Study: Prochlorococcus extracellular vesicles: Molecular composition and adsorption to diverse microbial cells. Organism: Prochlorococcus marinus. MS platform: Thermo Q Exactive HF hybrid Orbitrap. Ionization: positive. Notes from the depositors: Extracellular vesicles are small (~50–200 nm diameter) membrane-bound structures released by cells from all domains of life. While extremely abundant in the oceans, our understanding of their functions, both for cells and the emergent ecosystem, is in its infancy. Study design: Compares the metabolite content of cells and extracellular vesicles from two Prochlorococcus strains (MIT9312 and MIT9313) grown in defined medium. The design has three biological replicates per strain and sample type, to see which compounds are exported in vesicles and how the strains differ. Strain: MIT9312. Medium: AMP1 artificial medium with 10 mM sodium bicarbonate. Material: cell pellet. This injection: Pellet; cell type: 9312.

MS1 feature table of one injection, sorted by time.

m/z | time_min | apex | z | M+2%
142.086 | 2.60 | 9.3e4 | - | -
366.202 | 2.60 | 9.1e4 | - | -
89.060 | 2.61 | 5.1e5 | - | -
223.053 | 2.61 | 4.5e5 | - | -
201.160 | 2.61 | 4.1e5 | - | -
174.112 | 2.61 | 3.6e5 | - | -
403.255 | 2.61 | 3.5e5 | - | -
132.680 | 2.61 | 3.4e5 | - | -
332.218 | 2.61 | 3.1e5 | - | -
133.473 | 2.61 | 3.0e5 | - | -
337.105 | 2.61 | 2.7e5 | - | -
373.245 | 2.61 | 2.5e5 | - | -
425.237 | 2.61 | 2.2e5 | - | -
306.181 | 2.61 | 2.1e5 | - | -
446.260 | 2.63 | 5.6e5 | - | -
229.154 | 2.63 | 5.4e5 | - | -
526.285 | 2.63 | 4.8e5 | - | -
263.139 | 2.63 | 4.7e5 | - | -
584.229 | 2.63 | 4.5e5 | - | -
359.229 | 2.63 | 4.4e5 | - | -
183.113 | 2.63 | 4.3e5 | - | -
174.103 | 2.63 | 4.2e5 | - | -
261.121 | 2.63 | 4.0e5 | - | -
124.076 | 2.63 | 3.9e5 | - | -
301.126 | 2.63 | 3.8e5 | - | -
515.125 | 2.63 | 3.8e5 | - | -
383.056 | 2.63 | 3.7e5 | - | -
579.416 | 2.63 | 3.6e5 | - | -
182.092 | 2.63 | 3.6e5 | - | -
85.066 | 2.63 | 3.6e5 | - | -
523.163 | 2.63 | 3.5e5 | - | -
227.139 | 2.63 | 3.1e5 | - | -
184.170 | 2.63 | 3.0e5 | - | -
201.440 | 2.63 | 3.0e5 | - | -
210.160 | 2.63 | 2.8e5 | - | -
207.113 | 2.63 | 2.8e5 | - | -
239.085 | 2.63 | 2.7e5 | - | -
416.250 | 2.63 | 2.6e5 | - | -
202.924 | 2.63 | 2.6e5 | - | -
224.080 | 2.63 | 2.6e5 | - | -
313.187 | 2.63 | 2.6e5 | - | -
211.144 | 2.63 | 2.3e5 | - | -
580.418 | 2.63 | 2.2e5 | - | -
237.123 | 2.63 | 2.2e5 | - | -
116.071 | 2.63 | 2.0e5 | - | -
206.139 | 2.63 | 1.5e5 | - | -
107.071 | 2.63 | 1.2e5 | - | -
86.097 | 2.63 | 1.1e5 | - | -
120.081 | 2.63 | 1.0e5 | - | -
555.051 | 2.63 | 8.7e4 | - | -
84.081 | 2.64 | 5.6e5 | - | -
123.117 | 2.64 | 5.0e5 | - | -
358.207 | 2.64 | 4.8e5 | - | -
146.117 | 2.64 | 4.6e5 | - | -
220.083 | 2.64 | 4.3e5 | - | -
653.333 | 2.64 | 3.3e5 | - | -
504.267 | 2.64 | 3.3e5 | - | -
295.101 | 2.64 | 2.9e5 | - | -
187.144 | 2.64 | 2.8e5 | - | -
371.363 | 2.64 | 2.6e5 | - | -
142.123 | 2.64 | 2.3e5 | - | -
520.086 | 2.64 | 2.2e5 | - | -
311.096 | 2.64 | 1.8e5 | - | -
213.123 | 2.64 | 1.6e5 | - | -
300.192 | 2.64 | 1.4e5 | - | -
242.065 | 2.66 | 3.2e5 | - | -
180.045 | 2.66 | 3.0e5 | - | -
407.374 | 2.66 | 2.0e5 | - | -
128.107 | 2.66 | 1.8e5 | - | -
390.348 | 2.66 | 1.3e5 | - | -
152.071 | 2.66 | 8.0e4 | - | -
190.107 | 2.67 | 5.5e5 | - | -
165.067 | 2.67 | 4.0e5 | - | -
168.113 | 2.67 | 3.7e5 | - | -
245.065 | 2.67 | 2.7e5 | - | -
314.181 | 2.67 | 2.4e5 | - | -
206.175 | 2.67 | 1.6e5 | - | -
124.041 | 2.67 | 1.6e5 | - | -
236.073 | 2.67 | 1.3e5 | - | -
192.062 | 2.67 | 1.3e5 | - | -
267.046 | 2.67 | 1.2e5 | - | -
173.128 | 2.67 | 1.1e5 | - | -
449.071 | 2.67 | 1.1e5 | - | -
250.051 | 2.69 | 4.0e5 | - | -
186.222 | 2.69 | 1.7e5 | - | -
169.097 | 2.69 | 1.3e5 | - | -
210.197 | 2.69 | 1.2e5 | - | -
212.033 | 2.69 | 1.2e5 | - | -
138.055 | 2.69 | 1.1e5 | - | -
196.144 | 2.69 | 1.0e5 | - | -
98.097 | 2.69 | 8.6e4 | - | -
172.116 | 2.70 | 5.9e5 | - | -
110.060 | 2.70 | 2.2e5 | - | -
81.045 | 2.70 | 2.0e5 | - | -
181.097 | 2.70 | 2.0e5 | - | -
183.039 | 2.70 | 2.0e5 | - | -
186.944 | 2.70 | 1.9e5 | - | -
274.057 | 2.70 | 1.8e5 | - | -
390.003 | 2.70 | 1.8e5 | - | -
394.012 | 2.70 | 1.6e5 | - | -
451.026 | 2.70 | 1.5e5 | - | -
275.091 | 2.70 | 1.5e5 | - | -
144.102 | 2.70 | 1.5e5 | - | -
180.138 | 2.70 | 1.4e5 | - | -
96.081 | 2.70 | 1.2e5 | - | -
259.255 | 2.70 | 1.0e5 | - | -
206.025 | 2.70 | 9.0e4 | - | -
148.087 | 2.72 | 6.5e5 | - | -
163.033 | 2.72 | 4.2e5 | - | -
528.124 | 2.72 | 2.1e5 | - | -
164.082 | 2.72 | 1.7e5 | - | -
172.087 | 2.72 | 1.6e5 | - | -
189.053 | 2.72 | 1.6e5 | - | -
183.143 | 2.72 | 1.5e5 | - | -
251.223 | 2.72 | 1.1e5 | - | -
343.068 | 2.72 | 1.1e5 | - | -
434.986 | 2.72 | 1.1e5 | - | -
441.109 | 2.72 | 9.9e4 | - | -
137.071 | 2.72 | 9.6e4 | - | -
206.104 | 2.72 | 9.3e4 | - | -
388.995 | 2.72 | 9.0e4 | - | -
190.144 | 2.72 | 8.9e4 | - | -
179.027 | 2.72 | 8.7e4 | - | -
300.181 | 2.72 | 8.6e4 | - | -
392.000 | 2.72 | 8.2e4 | - | -
197.103 | 2.72 | 5.9e4 | - | -
147.055 | 2.73 | 4.4e5 | - | -
170.154 | 2.73 | 3.5e5 | - | -
190.098 | 2.73 | 3.0e5 | - | -
86.061 | 2.73 | 2.8e5 | - | -
258.170 | 2.73 | 2.7e5 | - | -
124.112 | 2.73 | 2.1e5 | - | -
235.081 | 2.73 | 2.0e5 | - | -
143.120 | 2.73 | 1.7e5 | - | -
156.042 | 2.73 | 1.3e5 | - | -
170.129 | 2.73 | 1.2e5 | - | -
163.087 | 2.73 | 1.1e5 | - | -
274.112 | 2.73 | 9.3e4 | - | -
207.186 | 2.73 | 9.1e4 | - | -
119.061 | 2.73 | 8.2e4 | - | -
130.065 | 2.73 | 6.7e4 | - | -
151.035 | 2.75 | 1.7e5 | - | -
140.068 | 2.75 | 1.6e5 | - | -
425.978 | 2.75 | 1.1e5 | - | -
395.004 | 2.75 | 1.1e5 | - | -
180.113 | 2.75 | 9.7e4 | - | -
410.000 | 2.75 | 9.6e4 | - | -
180.102 | 2.75 | 9.2e4 | - | -
120.973 | 2.75 | 7.8e4 | - | -
592.018 | 2.75 | 7.8e4 | - | -
262.112 | 2.75 | 7.1e4 | - | -
182.046 | 2.76 | 2.9e5 | - | -
319.055 | 2.76 | 2.1e5 | - | -
446.071 | 2.76 | 1.9e5 | - | -
121.076 | 2.76 | 1.2e5 | - | -
256.059 | 2.76 | 9.9e4 | - | -
144.081 | 2.76 | 8.5e4 | - | -
186.149 | 2.76 | 7.2e4 | - | -
214.109 | 2.76 | 6.8e4 | - | -
273.148 | 2.78 | 9.9e4 | - | -
231.929 | 2.78 | 7.9e4 | - | -
161.999 | 2.78 | 7.7e4 | - | -
247.166 | 2.78 | 7.5e4 | - | -
179.054 | 2.78 | 7.5e4 | - | -
154.086 | 2.78 | 7.3e4 | - | -
152.093 | 2.78 | 6.9e4 | - | -
490.966 | 2.78 | 6.7e4 | - | -
183.088 | 2.78 | 6.4e4 | - | -
166.975 | 2.78 | 6.1e4 | - | -
224.078 | 2.80 | 7.3e4 | - | -
402.187 | 2.81 | 9.6e4 | - | -
182.129 | 2.81 | 7.2e4 | - | -
427.977 | 2.83 | 1.1e5 | - | -
226.211 | 2.83 | 1.1e5 | - | -
103.132 | 2.83 | 8.6e4 | - | -
182.078 | 2.83 | 8.5e4 | - | -
285.030 | 2.83 | 8.0e4 | - | -
352.201 | 2.83 | 7.8e4 | - | -
147.959 | 2.83 | 7.0e4 | - | -
163.050 | 2.83 | 6.8e4 | - | -
138.092 | 2.83 | 6.4e4 | - | -
590.020 | 2.84 | 6.0e4 | - | -
253.128 | 2.88 | 1.1e5 | - | -
226.937 | 2.88 | 6.8e4 | - | -
251.991 | 2.88 | 5.5e4 | - | -
104.107 | 2.89 | 9.5e4 | - | -
94.546 | 2.89 | 6.2e4 | - | -
140.682 | 2.91 | 7.1e4 | - | -
208.181 | 2.91 | 6.9e4 | - | -
168.138 | 2.91 | 6.5e4 | - | -
164.107 | 2.91 | 5.4e4 | - | -
270.155 | 2.92 | 1.1e5 | - | -
84.058 | 2.92 | 6.7e4 | - | -
229.141 | 2.94 | 1.0e5 | - | -
90.055 | 2.94 | 7.8e4 | - | -
192.124 | 2.94 | 7.1e4 | - | -
275.110 | 2.94 | 6.8e4 | - | -
114.055 | 2.94 | 6.1e4 | - | -
154.061 | 2.94 | 5.8e4 | - | -
195.186 | 2.95 | 8.8e4 | - | -
208.154 | 2.95 | 8.4e4 | - | -
86.080 | 2.95 | 8.0e4 | - | -
156.113 | 2.95 | 7.9e4 | - | -
98.097 | 2.95 | 7.1e4 | - | -
95.086 | 2.95 | 6.0e4 | - | -
680.480 | 2.95 | 5.7e4 | - | -
103.098 | 2.97 | 1.2e5 | - | -
165.062 | 2.97 | 1.0e5 | - | -
803.559 | 3.00 | 6.1e4 | - | -
648.520 | 3.00 | 5.8e4 | - | -
524.229 | 3.02 | 7.9e4 | - | -
162.066 | 3.04 | 6.3e4 | - | -
341.036 | 3.05 | 8.9e4 | - | -
166.082 | 3.05 | 6.0e4 | - | -
220.170 | 3.07 | 1.0e5 | - | -
201.168 | 3.07 | 9.3e4 | - | -
432.280 | 3.07 | 5.5e4 | - | -
143.114 | 3.08 | 8.7e4 | - | -
404.032 | 3.08 | 7.3e4 | - | -
122.097 | 3.10 | 9.3e4 | - | -
218.175 | 3.11 | 7.5e4 | - | -
150.128 | 3.11 | 7.3e4 | - | -
253.924 | 3.11 | 5.7e4 | - | -
129.139 | 3.13 | 1.0e5 | - | -
140.107 | 3.13 | 8.2e4 | - | -
288.290 | 3.13 | 8.1e4 | - | -
198.149 | 3.13 | 6.5e4 | - | -
122.547 | 3.13 | 6.2e4 | - | -
183.088 | 3.13 | 5.6e4 | - | -
146.925 | 3.13 | 5.6e4 | - | -
240.171 | 3.13 | 5.4e4 | - | -
152.107 | 3.14 | 7.3e4 | - | -
239.175 | 3.16 | 9.8e4 | - | -
199.119 | 3.16 | 7.7e4 | - | -
120.081 | 3.16 | 6.8e4 | - | -
156.102 | 3.16 | 5.5e4 | - | -
150.076 | 3.18 | 5.5e4 | - | -
192.124 | 3.18 | 5.4e4 | - | -
120.066 | 3.21 | 2.4e5 | - | -
105.045 | 3.21 | 6.7e4 | - | -
114.103 | 3.26 | 6.2e4 | - | -
101.116 | 3.29 | 5.6e4 | - | -
168.088 | 3.30 | 6.4e4 | - | -
97.040 | 3.32 | 2.0e5 | - | -
146.060 | 3.32 | 9.9e4 | - | -
187.098 | 3.32 | 8.1e4 | - | -
107.061 | 3.32 | 6.4e4 | - | -
319.895 | 3.32 | 5.8e4 | - | -
137.090 | 3.32 | 5.5e4 | - | -
309.131 | 3.32 | 5.4e4 | - | -
161.092 | 3.38 | 2.6e5 | - | -
187.144 | 3.38 | 9.6e4 | - | -
220.083 | 3.41 | 1.4e5 | - | -
172.087 | 3.46 | 1.1e5 | - | -
185.092 | 3.46 | 5.8e4 | - | -
144.066 | 3.48 | 2.0e5 | - | -
131.060 | 3.48 | 8.8e4 | - | -
154.123 | 3.51 | 8.0e4 | - | -
223.083 | 3.56 | 4.1e5 | 1 | -
245.065 | 3.56 | 8.5e4 | - | -
294.952 | 3.56 | 6.9e4 | - | -
588.456 | 3.56 | 5.7e4 | - | -
395.363 | 3.56 | 5.4e4 | - | -
167.093 | 3.58 | 5.9e5 | 1 | -
149.023 | 3.58 | 6.0e4 | - | -
126.066 | 3.59 | 5.3e5 | - | -
148.097 | 3.59 | 3.4e5 | - | -
160.902 | 3.59 | 1.1e5 | - | -
208.939 | 3.59 | 7.0e4 | - | -
152.093 | 3.59 | 5.6e4 | - | -
319.895 | 3.59 | 5.5e4 | - | -
335.978 | 3.64 | 1.5e5 | - | -
460.277 | 3.66 | 6.6e4 | - | -
112.062 | 3.69 | 5.8e4 | - | -
214.108 | 3.74 | 6.4e4 | - | -
296.045 | 3.76 | 6.7e4 | - | -
167.118 | 3.77 | 6.6e4 | - | -
203.139 | 3.79 | 9.7e4 | - | -
198.185 | 3.79 | 9.0e4 | - | -
231.084 | 3.79 | 5.4e4 | - | -
92.037 | 3.81 | 7.2e4 | - | -
314.181 | 3.81 | 6.7e4 | - | -
208.181 | 3.81 | 6.3e4 | - | -
140.681 | 3.82 | 6.3e4 | - | -
141.547 | 3.82 | 5.4e4 | - | -
104.107 | 3.89 | 5.6e4 | - | -
150.112 | 3.90 | 3.5e5 | - | -
118.062 | 3.90 | 9.2e4 | - | -
154.072 | 3.95 | 5.6e4 | - | -
121.040 | 3.97 | 1.0e5 | - | -
272.111 | 3.97 | 1.0e5 | - | -
267.226 | 3.98 | 7.7e4 | - | -
380.875 | 3.98 | 5.8e4 | - | -
115.050 | 4.00 | 5.7e4 | - | -
229.155 | 4.06 | 6.1e4 | - | -
340.882 | 4.09 | 1.2e5 | - | -
309.131 | 4.09 | 5.5e4 | - | -
122.547 | 4.16 | 6.5e4 | - | -
104.107 | 4.16 | 6.3e4 | - | -
250.129 | 4.17 | 2.3e5 | - | -
184.920 | 4.17 | 8.1e4 | - | -
124.039 | 4.19 | 2.9e5 | - | -
253.128 | 4.19 | 1.3e5 | - | -
240.143 | 4.19 | 6.2e4 | - | -
208.939 | 4.19 | 6.1e4 | - | -
242.223 | 4.20 | 3.5e5 | - | -
355.934 | 4.20 | 2.4e5 | - | -
265.189 | 4.20 | 1.7e5 | - | -
266.062 | 4.20 | 1.2e5 | - | -
275.110 | 4.20 | 8.9e4 | - | -
209.165 | 4.20 | 6.7e4 | - | -
290.121 | 4.20 | 5.5e4 | - | -
113.060 | 4.20 | 5.4e4 | - | -
223.096 | 4.22 | 2.3e5 | - | -
336.326 | 4.22 | 7.8e4 | - | -
371.363 | 4.22 | 5.6e4 | - | -
663.454 | 4.22 | 5.5e4 | - | -
283.151 | 4.24 | 3.5e5 | - | -
270.155 | 4.24 | 1.3e5 | - | -
245.077 | 4.24 | 8.9e4 | - | -
408.368 | 4.24 | 6.7e4 | - | -
407.374 | 4.24 | 5.8e4 | - | -
94.546 | 4.24 | 5.6e4 | - | -
165.065 | 4.25 | 4.0e5 | - | -
263.125 | 4.25 | 1.4e5 | - | -
189.123 | 4.25 | 1.2e5 | - | -
166.072 | 4.25 | 9.4e4 | - | -
362.205 | 4.25 | 7.9e4 | - | -
465.172 | 4.25 | 7.4e4 | - | -
325.162 | 4.25 | 7.2e4 | - | -
220.083 | 4.27 | 1.4e5 | - | -
183.143 | 4.28 | 5.9e4 | - | -
163.123 | 4.30 | 2.3e5 | - | -
182.048 | 4.31 | 7.4e4 | - | -
224.059 | 4.33 | 2.3e5 | - | -
245.267 | 4.33 | 1.2e5 | - | -
246.041 | 4.33 | 9.2e4 | - | -
215.139 | 4.33 | 7.3e4 | - | -
252.109 | 4.35 | 2.2e5 | - | -
339.345 | 4.36 | 6.9e4 | - | -
139.076 | 4.36 | 5.7e4 | - | -
402.212 | 4.36 | 5.6e4 | - | -
188.165 | 4.38 | 1.5e5 | - | -
315.301 | 4.38 | 1.1e5 | - | -
196.108 | 4.38 | 6.2e4 | - | -
186.222 | 4.39 | 2.2e5 | - | -
306.030 | 4.39 | 8.3e4 | - | -
200.237 | 4.39 | 6.0e4 | - | -
530.143 | 4.39 | 5.6e4 | - | -
253.227 | 4.41 | 5.7e4 | - | -
243.226 | 4.42 | 5.7e4 | - | -
181.127 | 4.44 | 1.1e5 | - | -
164.101 | 4.44 | 6.6e4 | - | -
268.139 | 4.47 | 1.8e5 | - | -
153.055 | 4.47 | 1.4e5 | - | -
235.138 | 4.47 | 5.8e4 | - | -
168.069 | 4.49 | 5.7e5 | - | -
168.946 | 4.49 | 3.2e5 | - | -
289.068 | 4.49 | 1.9e5 | - | -
148.993 | 4.49 | 1.6e5 | - | -
163.133 | 4.49 | 1.4e5 | - | -
157.049 | 4.49 | 1.2e5 | - | -
80.948 | 4.49 | 1.0e5 | - | -
153.063 | 4.49 | 9.0e4 | - | -
184.920 | 4.49 | 8.9e4 | - | -
114.055 | 4.49 | 6.9e4 | - | -
141.086 | 4.49 | 6.7e4 | - | -
336.165 | 4.49 | 5.7e4 | - | -
107.967 | 4.50 | 2.3e5 | - | -
194.067 | 4.52 | 2.5e5 | - | -
233.141 | 4.52 | 1.6e5 | - | -
444.271 | 4.52 | 8.1e4 | - | -
84.058 | 4.52 | 5.5e4 | - | -
238.119 | 4.57 | 5.8e4 | - | -
117.103 | 4.58 | 5.4e4 | - | -
380.875 | 4.60 | 6.2e4 | - | -
236.073 | 4.62 | 9.9e4 | - | -
313.074 | 4.62 | 7.8e4 | - | -
219.134 | 4.62 | 7.8e4 | - | -
225.196 | 4.63 | 1.5e5 | - | -
124.041 | 4.63 | 8.1e4 | - | -
295.076 | 4.63 | 8.1e4 | - | -
502.193 | 4.63 | 7.1e4 | - | -
291.105 | 4.65 | 6.5e5 | 1 | -
392.098 | 4.65 | 7.2e4 | - | -
335.158 | 4.66 | 7.7e4 | - | -
314.108 | 4.74 | 9.6e4 | - | -
150.077 | 4.74 | 6.7e4 | - | -
352.321 | 4.74 | 6.4e4 | - | -
240.171 | 4.74 | 6.3e4 | - | -
261.121 | 4.76 | 1.8e5 | - | -
394.353 | 4.76 | 1.1e5 | - | -
209.102 | 4.77 | 1.1e5 | - | -
231.084 | 4.85 | 8.4e4 | - | -
106.065 | 4.85 | 5.5e4 | - | -
294.155 | 4.87 | 1.3e5 | - | -
85.051 | 4.87 | 5.6e4 | - | -
290.171 | 4.89 | 5.3e4 | - | -
452.147 | 4.90 | 1.5e5 | - | -
239.212 | 4.90 | 1.1e5 | - | -
